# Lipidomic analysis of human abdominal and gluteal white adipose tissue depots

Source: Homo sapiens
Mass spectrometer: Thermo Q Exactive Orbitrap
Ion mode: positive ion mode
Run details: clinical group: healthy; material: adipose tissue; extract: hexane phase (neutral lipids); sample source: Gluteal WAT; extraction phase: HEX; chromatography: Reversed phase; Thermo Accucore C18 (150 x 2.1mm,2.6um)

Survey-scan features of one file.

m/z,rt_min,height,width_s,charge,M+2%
668.6202,10.63,2.1e5,24,-,-
1045.6498,10.63,1.9e5,21,1,-
751.5541,10.63,1.9e5,16,-,-
1070.7589,10.63,1.8e5,13,-,-
528.4267,10.63,1.4e5,32,-,-
486.3801,10.63,1.2e5,435,-,-
290.8671,10.63,1.2e5,538,-,-
663.5475,10.67,4.9e5,13,-,-
685.4852,10.67,4.5e5,13,-,-
708.5628,10.67,3.7e5,19,-,-
725.6132,10.67,1.2e5,464,-,-
270.2150,10.67,1.2e5,659,-,-
1075.7115,10.72,4.6e5,19,1,-
835.5240,10.72,4.5e5,19,1,-
750.5229,10.72,2.1e5,19,-,-
268.2124,10.72,1.3e5,571,-,-
478.8450,10.72,1.1e5,288,-,-
564.4998,10.76,9.3e5,11,-,-
547.4732,10.76,7.1e5,16,1,-
773.5468,10.76,1.5e5,262,-,-
268.1995,10.76,1.1e5,427,-,-
582.5101,10.81,1.4e6,30,-,-
613.4815,10.81,1.1e6,16,1,13
587.4659,10.81,7.8e5,16,1,-
514.4109,10.81,1.3e5,270,-,-
637.5614,10.81,1.0e5,19,-,-
603.4394,10.81,1.0e5,11,-,-
768.6357,10.81,9.0e4,27,-,-
629.4562,10.85,2.4e5,14,-,-
637.9718,10.85,1.4e5,181,-,-
424.8980,10.85,1.4e5,257,-,-
356.9102,10.85,1.2e5,160,-,-
306.8523,10.85,1.1e5,147,-,-
385.8738,10.85,1.0e5,64,-,-
549.9192,10.85,1.0e5,155,-,-
479.2629,10.85,8.8e4,59,-,-
522.5256,10.90,3.8e5,11,-,-
533.4551,10.90,1.9e5,14,-,-
461.8301,10.90,8.7e4,86,-,-
492.8853,10.90,7.9e4,16,-,-
257.1903,10.90,7.2e4,16,-,-
905.7642,10.90,6.8e4,19,-,-
376.3066,10.94,1.7e5,324,-,-
656.5836,10.94,8.8e4,72,-,-
682.5633,10.94,8.5e4,59,-,-
456.1417,10.94,6.9e4,38,-,-
1072.3102,10.99,8.0e5,8,1,100
550.2189,10.99,4.4e5,14,1,-
385.2107,10.99,1.1e5,176,-,-
634.5421,11.04,1.6e6,22,1,-
639.4975,11.04,8.5e5,22,1,-
655.4720,11.04,1.7e5,16,-,-
439.8170,11.04,9.2e4,86,-,-
412.8541,11.04,7.9e4,72,-,-
546.4563,11.08,4.5e5,16,-,-
794.6523,11.08,8.7e4,51,-,-
427.8475,11.08,8.4e4,83,-,-
894.8086,11.08,7.5e4,27,-,-
257.1371,11.08,7.2e4,67,-,-
867.7839,11.08,6.9e4,35,-,-
598.5058,11.12,8.3e5,19,1,-
603.4610,11.12,4.3e5,19,1,-
540.3929,11.12,2.6e5,13,-,-
619.4352,11.12,1.1e5,16,-,-
656.5487,11.12,1.1e5,40,-,-
505.3538,11.12,9.5e4,22,-,-
760.5851,11.12,8.5e4,19,-,-
734.5703,11.17,1.0e5,13,-,-
279.1807,11.17,7.0e4,67,-,-
538.5207,11.21,6.2e5,13,1,-
560.5027,11.21,4.3e5,11,-,-
520.5104,11.21,1.8e5,11,-,-
593.9457,11.21,1.3e5,235,-,-
550.4179,11.21,1.2e5,131,-,-
432.3330,11.21,7.3e4,56,-,-
334.8763,11.21,7.3e4,24,-,-
341.2694,11.21,6.7e4,67,-,-
746.5654,11.21,6.0e4,29,-,-
414.1838,11.26,8.8e4,67,-,-
340.3945,11.26,8.3e4,144,-,-
766.6937,11.26,6.5e4,24,-,-
535.4020,11.26,6.3e4,19,-,-
624.5216,11.30,9.8e5,13,1,-
629.4775,11.30,6.1e5,13,1,-
613.4818,11.30,4.1e5,13,-,-
609.5302,11.30,3.1e5,11,-,-
652.5535,11.30,2.7e5,27,1,-
433.4053,11.30,1.9e5,11,-,-
645.4479,11.30,1.5e5,13,-,-
575.4667,11.30,1.3e5,19,-,-
372.1367,11.30,1.0e5,171,-,-
615.4890,11.30,8.9e4,21,-,-
257.1001,11.30,7.7e4,35,-,-
442.1259,11.35,8.5e4,88,-,-
315.2539,11.35,7.3e4,11,-,-
655.4935,11.39,1.5e5,35,-,-
459.3034,11.39,7.9e4,29,-,-
684.5551,11.44,2.3e5,11,-,-
550.6301,11.44,1.0e5,48,-,-
737.6140,11.44,9.4e4,53,-,-
741.5664,11.44,8.5e4,19,-,-
363.2941,11.44,6.6e4,27,-,-
686.5583,11.48,2.1e5,21,-,-
407.2844,11.48,1.6e5,254,-,-
622.5423,11.48,1.2e5,11,-,-
385.1549,11.48,7.1e4,43,-,-
275.2011,11.48,6.0e4,13,-,-
658.5421,11.53,1.5e6,11,1,-
663.4978,11.53,9.7e5,11,1,-
679.4712,11.53,2.2e5,11,-,-
601.4825,11.53,1.6e5,11,-,-
505.3539,11.53,8.4e4,24,-,-
596.5278,11.57,1.9e5,19,-,-
586.5059,11.57,1.7e5,16,-,-
452.2350,11.57,7.3e4,51,-,-
337.2357,11.57,6.9e4,51,-,-
848.2739,11.61,9.5e5,11,1,67
762.6265,11.61,1.2e5,45,-,-
417.3465,11.61,9.3e4,152,-,-
628.4999,11.61,7.4e4,29,-,-
469.3302,11.66,1.5e5,179,-,-
618.5681,11.70,1.1e5,11,-,-
358.8546,11.70,1.0e5,86,-,-
411.1200,11.70,8.2e4,45,-,-
582.5947,11.75,1.7e6,13,1,7
575.4913,11.75,4.2e5,13,1,-
650.5373,11.75,2.2e5,40,-,-
676.5530,11.75,1.9e5,21,-,-
368.8834,11.75,1.6e5,633,-,-
255.1961,11.75,9.0e4,56,-,-
266.1733,11.75,7.5e4,59,-,-
867.7849,11.75,6.7e4,13,-,-
325.2015,11.75,6.4e4,32,-,-
568.5791,11.79,1.8e5,11,-,-
702.5377,11.79,1.2e5,152,-,-
894.8082,11.79,8.7e4,21,-,-
709.8259,11.79,6.1e4,27,-,-
394.3025,11.84,1.4e5,171,-,-
317.1156,11.84,8.2e4,75,-,-
670.5624,11.88,2.4e5,67,1,-
377.3271,11.88,8.7e4,83,-,-
446.3488,11.88,8.1e4,53,-,-
261.2219,11.88,6.5e4,29,-,-
660.5579,11.92,9.2e5,19,1,12
665.5134,11.92,5.4e5,19,1,-
707.5248,11.92,1.6e5,32,-,-
675.5175,11.92,1.5e5,21,-,-
514.3771,11.92,1.0e5,112,-,-
714.5904,11.92,1.0e5,21,-,-
375.3224,11.92,7.9e4,109,-,-
631.4713,11.97,1.3e6,13,1,-
634.5419,11.97,6.5e5,13,1,-
1146.3291,11.97,5.1e5,11,1,96
639.4976,11.97,4.4e5,13,-,-
683.4848,11.97,2.9e5,13,-,-
702.5675,11.97,2.2e5,11,-,-
422.3270,11.97,1.1e5,123,-,-
459.3030,11.97,8.3e4,29,-,-
710.4745,12.01,6.8e5,13,1,-
623.3695,12.01,2.7e5,11,-,-
676.5288,12.01,2.5e5,13,-,-
285.2430,12.01,1.9e5,69,-,-
938.7673,12.01,1.2e5,13,-,-
722.5944,12.01,1.2e5,158,-,-
270.2797,12.01,1.2e5,37,-,-
392.2657,12.01,1.1e5,173,-,-
411.1731,12.01,7.8e4,48,-,-
905.7656,12.01,7.1e4,21,-,-
605.4556,12.06,1.3e6,13,1,-
549.4888,12.06,4.3e5,19,1,-
311.2584,12.06,4.3e5,19,-,-
633.4897,12.06,4.1e5,13,-,-
744.1711,12.06,3.5e5,16,1,50
563.4660,12.10,1.6e6,13,1,-
558.5107,12.10,4.6e5,13,-,-
453.4428,12.10,2.1e5,11,-,-
696.5782,12.10,1.9e5,77,1,-
523.4733,12.10,1.2e5,19,-,-
328.3581,12.10,7.7e4,80,-,-
657.4872,12.19,1.6e6,13,1,-
436.3431,12.19,1.2e6,319,1,-
664.5888,12.19,6.9e5,13,-,-
601.5232,12.19,6.7e5,24,1,-
685.5206,12.19,4.5e5,11,-,-
619.5309,12.19,2.2e5,11,-,-
700.5755,12.19,1.4e5,16,-,-
352.2467,12.19,1.3e5,176,-,-
522.3859,12.19,1.0e5,131,-,-
681.9980,12.19,9.9e4,91,-,-
537.3573,12.19,9.9e4,24,-,-
289.2743,12.19,7.7e4,59,-,-
689.5332,12.24,1.5e5,27,-,-
340.2936,12.24,1.2e5,32,-,-
464.3749,12.24,1.1e5,187,-,-
631.4710,12.28,1.6e6,13,1,-
575.5047,12.28,6.2e5,13,1,-
337.2742,12.28,5.8e5,16,1,-
564.4999,12.28,2.9e5,11,-,-
684.5790,12.28,1.8e5,80,-,-
701.5548,12.28,1.4e5,11,-,-
